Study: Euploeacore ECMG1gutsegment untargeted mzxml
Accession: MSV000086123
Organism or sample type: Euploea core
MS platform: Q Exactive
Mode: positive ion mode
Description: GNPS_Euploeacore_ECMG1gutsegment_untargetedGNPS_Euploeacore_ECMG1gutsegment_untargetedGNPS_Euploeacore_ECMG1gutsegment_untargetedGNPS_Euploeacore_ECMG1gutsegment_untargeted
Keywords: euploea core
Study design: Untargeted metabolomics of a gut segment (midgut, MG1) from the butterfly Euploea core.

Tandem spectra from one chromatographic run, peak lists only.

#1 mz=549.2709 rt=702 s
m/z (Th) | RA
:--- | :---
453.8350 | 17
453.3431 | 16
337.2118 | 23
268.2143 | 17
245.1858 | 19
228.1592 | 27
217.8904 | 19
215.1817 | 20
215.1712 | 20
210.1486 | 100

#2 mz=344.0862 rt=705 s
m/z (Th) | RA
:--- | :---
258.9829 | 21
235.9669 | 33
217.9565 | 100
216.7840 | 36
216.7770 | 12
212.9510 | 51
194.9405 | 73
133.0857 | 10
95.0163 | 11
89.0600 | 13

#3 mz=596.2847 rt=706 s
m/z (Th) | RA
:--- | :---
596.2823 | 15
573.2674 | 25
555.2561 | 100
451.7959 | 4
405.3793 | 5
405.3655 | 4
405.3283 | 5
405.3087 | 5
304.3784 | 6
52.0126 | 4

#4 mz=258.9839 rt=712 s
m/z (Th) | RA
:--- | :---
258.9831 | 24
235.9671 | 37
229.1182 | 15
217.9565 | 100
212.9510 | 52
211.1075 | 6
200.0916 | 13
194.9406 | 65
176.9301 | 3
100.1124 | 3

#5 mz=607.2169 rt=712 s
m/z (Th) | RA
:--- | :---
607.2145 | 100
586.6342 | 4
495.2657 | 6
410.1335 | 26
383.4336 | 5
302.8549 | 4
277.1861 | 5
146.0993 | 4
117.1221 | 4
89.0295 | 4

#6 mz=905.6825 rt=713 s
m/z (Th) | RA
:--- | :---
905.6800 | 100
887.6678 | 20
581.7921 | 5
453.3439 | 7
405.3560 | 5
356.6867 | 5
336.2282 | 8
304.3665 | 5
210.1487 | 7
209.1646 | 8

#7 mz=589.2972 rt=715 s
m/z (Th) | RA
:--- | :---
589.2960 | 100
571.2852 | 32
551.2708 | 6
467.8052 | 5
405.2397 | 8
405.2254 | 11
405.1922 | 6
405.1690 | 6
221.8632 | 6
191.0270 | 6

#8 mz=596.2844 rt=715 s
m/z (Th) | RA
:--- | :---
573.2667 | 14
555.2561 | 100
405.3211 | 11
405.3065 | 12
405.2900 | 10
405.2711 | 9
405.2288 | 8
329.8241 | 10
215.1686 | 51
215.1620 | 99

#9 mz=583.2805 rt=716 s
m/z (Th) | RA
:--- | :---
583.2803 | 24
565.2966 | 8
565.2682 | 25
406.3807 | 7
406.3667 | 8
406.3505 | 7
217.8858 | 46
217.8809 | 7
185.0766 | 28
184.0732 | 100

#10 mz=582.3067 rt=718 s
m/z (Th) | RA
:--- | :---
582.3035 | 5
533.3582 | 3
405.3513 | 3
405.3244 | 3
405.1732 | 2
304.3774 | 3
184.0732 | 100
86.0970 | 3
82.8926 | 2
68.0186 | 2

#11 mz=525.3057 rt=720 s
m/z (Th) | RA
:--- | :---
525.3038 | 100
452.9712 | 7
405.4614 | 8
405.4480 | 10
405.4336 | 9
347.2554 | 30
345.2396 | 11
218.2262 | 52
201.1153 | 7
128.0649 | 7

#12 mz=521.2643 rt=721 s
m/z (Th) | RA
:--- | :---
521.2710 | 25
503.2506 | 100
471.2254 | 20
404.2846 | 22
404.2362 | 25
404.2138 | 28
404.1903 | 19
356.0569 | 20
217.8837 | 25
217.8794 | 20

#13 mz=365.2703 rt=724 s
m/z (Th) | RA
:--- | :---
347.2579 | 40
329.2473 | 100
305.2115 | 7
301.2526 | 11
287.2004 | 35
283.0625 | 8
217.0741 | 10
175.1116 | 7
161.0961 | 7
135.0804 | 32

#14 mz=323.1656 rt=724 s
m/z (Th) | RA
:--- | :---
323.1638 | 4
305.1898 | 4
300.1481 | 6
291.1950 | 4
282.1375 | 23
277.1321 | 48
259.1216 | 100
241.1110 | 13
217.8335 | 3
81.0704 | 3

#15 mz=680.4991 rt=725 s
m/z (Th) | RA
:--- | :---
680.4929 | 100
662.5047 | 25
662.4822 | 20
553.4313 | 7
436.3350 | 7
336.2282 | 7
217.8860 | 12
217.8792 | 27
210.1487 | 24
209.1648 | 18

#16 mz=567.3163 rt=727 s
m/z (Th) | RA
:--- | :---
567.3137 | 100
558.4225 | 7
549.3013 | 6
405.4878 | 7
405.4388 | 6
361.9739 | 5
287.2975 | 5
276.9076 | 6
204.7649 | 6
100.1122 | 5

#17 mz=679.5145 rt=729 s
m/z (Th) | RA
:--- | :---
679.5107 | 100
661.5000 | 24
621.3455 | 3
552.4482 | 3
452.3598 | 3
435.3327 | 4
407.3621 | 3
336.2274 | 3
210.1486 | 5
209.1644 | 6

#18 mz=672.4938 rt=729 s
m/z (Th) | RA
:--- | :---
627.4321 | 66
595.4062 | 25
468.3423 | 28
369.2382 | 48
337.2119 | 47
259.2015 | 16
242.1748 | 39
228.1593 | 31
215.2588 | 100
210.1488 | 65

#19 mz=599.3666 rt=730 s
m/z (Th) | RA
:--- | :---
418.1758 | 87
257.2472 | 84
239.2365 | 100
221.2267 | 44
137.1324 | 75
123.1169 | 96
109.1014 | 49
97.1016 | 65
95.0859 | 74
83.0861 | 59

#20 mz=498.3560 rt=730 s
m/z (Th) | RA
:--- | :---
453.3432 | 12
369.2380 | 33
337.2119 | 28
259.2018 | 9
242.1751 | 34
228.1594 | 20
215.1778 | 23
215.1711 | 100
210.1486 | 79
98.0968 | 20

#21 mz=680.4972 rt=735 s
m/z (Th) | RA
:--- | :---
662.5059 | 100
643.9985 | 18
502.8090 | 18
436.3356 | 32
436.3167 | 26
326.2800 | 21
275.8000 | 17
268.8242 | 19
210.1486 | 63
209.1646 | 30

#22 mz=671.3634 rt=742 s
m/z (Th) | RA
:--- | :---
671.3608 | 100
639.3167 | 1
567.4114 | 1
549.4730 | 1
493.3132 | 56
491.2973 | 15
304.3770 | 2
241.7250 | 1
203.0523 | 2
121.9486 | 1

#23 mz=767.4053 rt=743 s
m/z (Th) | RA
:--- | :---
767.4029 | 100
759.6821 | 1
555.0839 | 1
486.4707 | 1
405.3182 | 1
365.1047 | 2
359.0297 | 1
315.3217 | 1
277.7218 | 1
148.1465 | 1

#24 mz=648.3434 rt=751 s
m/z (Th) | RA
:--- | :---
556.1111 | 6
405.4108 | 6
405.3928 | 8
405.3534 | 7
365.2685 | 38
352.6886 | 7
347.2580 | 35
216.1622 | 100
168.7950 | 7
86.9912 | 7

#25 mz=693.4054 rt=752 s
m/z (Th) | RA
:--- | :---
693.4031 | 100
669.9180 | 5
405.4858 | 8
405.4707 | 7
405.4126 | 5
275.1352 | 4
134.0530 | 4
114.8431 | 4
82.9103 | 5
79.0778 | 4

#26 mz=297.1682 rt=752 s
m/z (Th) | RA
:--- | :---
297.1670 | 100
279.2314 | 1
255.1125 | 2
250.9394 | 2
232.9282 | 3
232.9227 | 2
215.7758 | 3
165.0480 | 61
133.0648 | 4
105.0700 | 2

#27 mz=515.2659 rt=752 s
m/z (Th) | RA
:--- | :---
481.8627 | 59
405.9746 | 63
404.0700 | 82
404.0537 | 81
341.2097 | 67
323.2000 | 100
309.6613 | 66
217.8741 | 77
151.9035 | 62
116.1530 | 62

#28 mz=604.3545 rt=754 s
m/z (Th) | RA
:--- | :---
527.3212 | 6
509.3110 | 5
405.0468 | 4
389.2674 | 4
365.2684 | 100
349.2730 | 6
347.2578 | 98
291.1956 | 17
85.0652 | 5
85.0289 | 5

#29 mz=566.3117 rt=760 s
m/z (Th) | RA
:--- | :---
485.3768 | 5
453.3434 | 18
435.3329 | 5
405.2339 | 4
405.2199 | 4
226.1909 | 7
215.0363 | 82
210.1487 | 7
209.1643 | 9
184.0732 | 100

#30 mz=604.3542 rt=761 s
m/z (Th) | RA
:--- | :---
527.3209 | 9
509.3105 | 5
365.2684 | 100
349.2734 | 8
347.2578 | 99
329.2473 | 5
305.2106 | 7
291.1953 | 15
85.0653 | 4
85.0289 | 4

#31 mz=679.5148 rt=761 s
m/z (Th) | RA
:--- | :---
679.5109 | 100
661.5002 | 22
452.3597 | 5
405.7593 | 3
405.7423 | 5
405.7250 | 5
405.7100 | 4
336.2279 | 7
210.1487 | 8
209.1646 | 11

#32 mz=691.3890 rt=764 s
m/z (Th) | RA
:--- | :---
691.3868 | 100
406.0901 | 10
406.0768 | 6
406.0604 | 5
404.7973 | 5
307.2664 | 5
275.1201 | 6
275.0718 | 5
217.8888 | 39
116.0030 | 5

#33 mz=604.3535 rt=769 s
m/z (Th) | RA
:--- | :---
527.3212 | 11
509.3099 | 8
407.0454 | 9
365.2682 | 100
347.2577 | 87
291.1953 | 10
276.1957 | 6
199.1325 | 9
145.0496 | 7
85.0653 | 8

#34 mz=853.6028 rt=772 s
m/z (Th) | RA
:--- | :---
853.6008 | 43
595.4057 | 32
485.3694 | 52
468.3426 | 26
369.2384 | 27
337.2119 | 41
242.1752 | 34
215.2137 | 100
215.2070 | 49
210.1488 | 68

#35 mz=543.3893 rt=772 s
m/z (Th) | RA
:--- | :---
543.3878 | 100
405.2108 | 3
405.1968 | 4
405.1811 | 3
381.2633 | 4
363.2525 | 7
232.0923 | 3
230.9778 | 3
215.0278 | 13
215.0212 | 49

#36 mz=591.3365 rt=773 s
m/z (Th) | RA
:--- | :---
591.3347 | 100
536.2956 | 3
404.0529 | 3
404.0362 | 3
404.0132 | 3
348.2615 | 8
347.2570 | 3
346.6647 | 3
215.0200 | 16
215.0132 | 50

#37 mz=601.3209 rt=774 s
m/z (Th) | RA
:--- | :---
601.3193 | 44
583.3091 | 56
421.1878 | 26
406.1337 | 8
406.1178 | 9
406.0748 | 9
345.1516 | 92
344.1438 | 100
343.1360 | 70
181.0832 | 19

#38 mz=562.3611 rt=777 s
m/z (Th) | RA
:--- | :---
482.8740 | 3
405.4986 | 6
405.4812 | 8
365.2682 | 24
347.2577 | 100
329.2473 | 14
139.9956 | 3
107.1075 | 3
86.9233 | 3
54.9990 | 3

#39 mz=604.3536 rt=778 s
m/z (Th) | RA
:--- | :---
405.1424 | 6
405.1284 | 7
365.2686 | 65
347.2575 | 26
304.3771 | 8
294.2063 | 8
276.1960 | 24
215.0387 | 100
199.1329 | 16
196.1330 | 9

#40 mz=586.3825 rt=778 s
m/z (Th) | RA
:--- | :---
405.2538 | 26
405.2412 | 26
405.2282 | 25
405.1752 | 20
405.1349 | 21
322.0402 | 17
304.3776 | 34
274.1071 | 19
216.9310 | 17
199.1329 | 100

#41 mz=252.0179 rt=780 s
m/z (Th) | RA
:--- | :---
252.0173 | 16
249.0087 | 2
248.9913 | 3
247.0119 | 56
230.9983 | 7
229.0257 | 2
229.0189 | 16
229.0013 | 100
228.9508 | 2
210.9906 | 3

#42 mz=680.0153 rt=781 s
m/z (Th) | RA
:--- | :---
662.5045 | 100
661.4996 | 60
453.3431 | 66
452.3588 | 33
435.3319 | 62
336.2282 | 34
326.2795 | 27
304.3661 | 37
210.1487 | 86
209.1647 | 83

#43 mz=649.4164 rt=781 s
m/z (Th) | RA
:--- | :---
649.4141 | 100
406.1890 | 4
406.1637 | 5
406.1282 | 4
322.8451 | 4
304.3680 | 4
279.7301 | 4
275.1380 | 4
217.8869 | 21
217.8802 | 17

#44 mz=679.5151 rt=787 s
m/z (Th) | RA
:--- | :---
679.5110 | 100
661.5005 | 26
552.4490 | 4
452.3597 | 4
435.3328 | 8
405.0139 | 6
336.2273 | 5
304.3661 | 7
210.1490 | 14
209.1646 | 10

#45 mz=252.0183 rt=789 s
m/z (Th) | RA
:--- | :---
252.0173 | 14
248.9913 | 5
247.0120 | 54
230.9982 | 6
229.0189 | 16
229.0014 | 100
228.9511 | 6
215.9676 | 11
210.9909 | 3
104.1073 | 3

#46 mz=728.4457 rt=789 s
m/z (Th) | RA
:--- | :---
674.6803 | 42
541.8054 | 42
405.2200 | 42
356.9781 | 42
290.8065 | 39
131.0704 | 39
121.0650 | 100
106.1418 | 40
89.0602 | 95
82.9209 | 41

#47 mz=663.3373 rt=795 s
m/z (Th) | RA
:--- | :---
605.3505 | 100
495.2666 | 10
304.3770 | 8
274.9461 | 8
243.0264 | 18
217.8846 | 10
217.8798 | 9
217.8752 | 8
98.9845 | 13
80.9484 | 8

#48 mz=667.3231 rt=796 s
m/z (Th) | RA
:--- | :---
621.3152 | 100
501.2731 | 19
483.2615 | 2
459.2625 | 44
441.2522 | 13
357.2309 | 2
339.2202 | 2
219.0177 | 2

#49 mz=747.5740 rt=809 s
m/z (Th) | RA
:--- | :---
747.5736 | 100
729.5623 | 13
680.6652 | 12
620.5121 | 7
520.4219 | 6
405.4572 | 7
405.4037 | 8
405.3773 | 6
405.3548 | 7
168.1746 | 15

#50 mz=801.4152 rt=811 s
m/z (Th) | RA
:--- | :---
405.4471 | 55
405.4340 | 100
405.4107 | 53
405.3919 | 59
351.1640 | 50
309.8047 | 50
237.8773 | 58
117.1567 | 53
108.0992 | 53
90.8728 | 58

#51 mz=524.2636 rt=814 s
m/z (Th) | RA
:--- | :---
524.2684 | 13
431.1826 | 26
383.2423 | 9
351.2162 | 50
295.1902 | 13
277.1796 | 100
249.1851 | 8
216.0633 | 13
215.7832 | 72
215.7771 | 10

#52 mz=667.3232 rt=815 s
m/z (Th) | RA
:--- | :---
621.3155 | 100
501.2733 | 17
459.2624 | 52
441.2536 | 8
405.4683 | 8
405.4052 | 8
405.3856 | 7
359.8347 | 6
79.1141 | 7
64.9159 | 6

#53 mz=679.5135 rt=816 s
m/z (Th) | RA
:--- | :---
679.5106 | 100
661.5002 | 18
643.2964 | 10
605.3513 | 5
435.3317 | 5
336.2275 | 6
217.8789 | 5
217.8733 | 24
217.8677 | 10
210.1487 | 7

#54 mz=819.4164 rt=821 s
m/z (Th) | RA
:--- | :---
801.4022 | 100
783.3918 | 31
671.3402 | 6
431.1880 | 6
405.6773 | 4
354.2101 | 3
345.4087 | 3
283.1142 | 13
216.7945 | 12
216.7878 | 26

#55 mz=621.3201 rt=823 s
m/z (Th) | RA
:--- | :---
621.3202 | 100
569.9843 | 21
555.3702 | 19
501.2740 | 27
459.2613 | 36
444.8299 | 21
220.8172 | 21
216.1287 | 20
178.1012 | 27
90.8739 | 19

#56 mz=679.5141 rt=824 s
m/z (Th) | RA
:--- | :---
679.5112 | 100
672.8093 | 4
661.4996 | 35
643.2974 | 6
552.4465 | 5
452.3598 | 5
402.1092 | 5
336.2281 | 6
210.1485 | 6
209.1648 | 10

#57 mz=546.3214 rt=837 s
m/z (Th) | RA
:--- | :---
485.2666 | 26
405.2996 | 25
366.2715 | 25
348.2614 | 18
331.2629 | 100
217.8799 | 17
217.8733 | 34
217.8679 | 17
215.1865 | 15
215.1753 | 50

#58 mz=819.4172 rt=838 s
m/z (Th) | RA
:--- | :---
819.4128 | 35
801.4028 | 100
783.3921 | 58
431.1888 | 3
418.5145 | 3
413.1776 | 5
406.8046 | 4
406.7867 | 4
406.7700 | 3
406.7390 | 3

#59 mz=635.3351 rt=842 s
m/z (Th) | RA
:--- | :---
635.3365 | 100
515.2875 | 15
500.7627 | 7
473.2779 | 33
406.1340 | 7
406.0891 | 7
406.0714 | 10
308.1757 | 8
145.1855 | 7
111.9664 | 8

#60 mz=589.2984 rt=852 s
m/z (Th) | RA
:--- | :---
589.2960 | 64
571.2849 | 100
404.4754 | 10
217.8621 | 11
217.8576 | 8
215.0113 | 93
215.0041 | 53
214.9995 | 13
184.0733 | 10
104.1072 | 8
